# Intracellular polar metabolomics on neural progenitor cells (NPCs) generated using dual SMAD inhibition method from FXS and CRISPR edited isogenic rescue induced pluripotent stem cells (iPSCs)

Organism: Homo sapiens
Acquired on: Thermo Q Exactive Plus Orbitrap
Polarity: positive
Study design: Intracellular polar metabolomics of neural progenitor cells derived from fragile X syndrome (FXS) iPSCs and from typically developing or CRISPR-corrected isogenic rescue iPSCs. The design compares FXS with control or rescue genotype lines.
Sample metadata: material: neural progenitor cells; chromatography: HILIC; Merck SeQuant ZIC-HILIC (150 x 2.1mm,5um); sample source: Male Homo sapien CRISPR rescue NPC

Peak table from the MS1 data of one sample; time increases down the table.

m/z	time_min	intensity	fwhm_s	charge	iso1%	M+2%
122.086	4.17	6.4e4	9	-	-	-
74.061	4.20	3.6e5	47	-	-	-
187.126	4.20	3.2e5	188	-	-	-
204.087	4.20	1.2e5	171	-	-	-
118.091	4.20	1.1e5	36	-	-	-
177.095	4.20	6.7e4	19	-	-	-
257.113	4.20	6.2e4	20	-	-	-
301.205	4.20	5.9e4	14	-	-	-
128.071	4.22	2.1e5	189	-	-	-
125.082	4.22	1.7e5	148	-	-	-
193.108	4.22	5.0e4	14	-	-	-
118.082	4.24	1.2e5	95	-	-	-
177.991	4.24	1.0e5	10	-	-	-
128.082	4.24	9.2e4	100	-	-	-
182.092	4.24	8.3e4	57	-	-	-
219.134	4.24	6.4e4	26	-	-	-
157.097	4.27	2.9e5	186	-	-	-
148.043	4.27	2.2e5	17	-	-	-
222.116	4.27	2.1e5	22	-	-	-
148.087	4.27	9.8e4	146	-	-	-
193.155	4.27	7.4e4	23	-	-	-
116.090	4.27	6.7e4	14	-	-	-
137.107	4.27	6.5e4	9	-	-	-
146.137	4.27	5.9e4	10	-	-	-
134.071	4.27	5.6e4	19	-	-	-
149.071	4.29	3.2e5	142	-	-	-
112.040	4.29	1.8e5	64	-	-	-
180.102	4.29	1.5e5	26	-	-	-
118.083	4.29	9.8e4	7	-	-	-
230.150	4.29	7.2e4	29	-	-	-
128.090	4.29	5.3e4	24	-	-	-
112.051	4.32	5.0e5	21	-	-	-
191.048	4.32	3.0e5	19	-	-	-
90.018	4.32	1.1e5	13	-	-	-
203.103	4.32	8.8e4	47	-	-	-
100.022	4.32	8.2e4	11	-	-	-
203.139	4.32	7.0e4	14	-	-	-
103.087	4.32	6.0e4	14	-	-	-
149.023	4.34	2.5e5	192	-	-	-
251.069	4.34	2.2e5	26	-	-	-
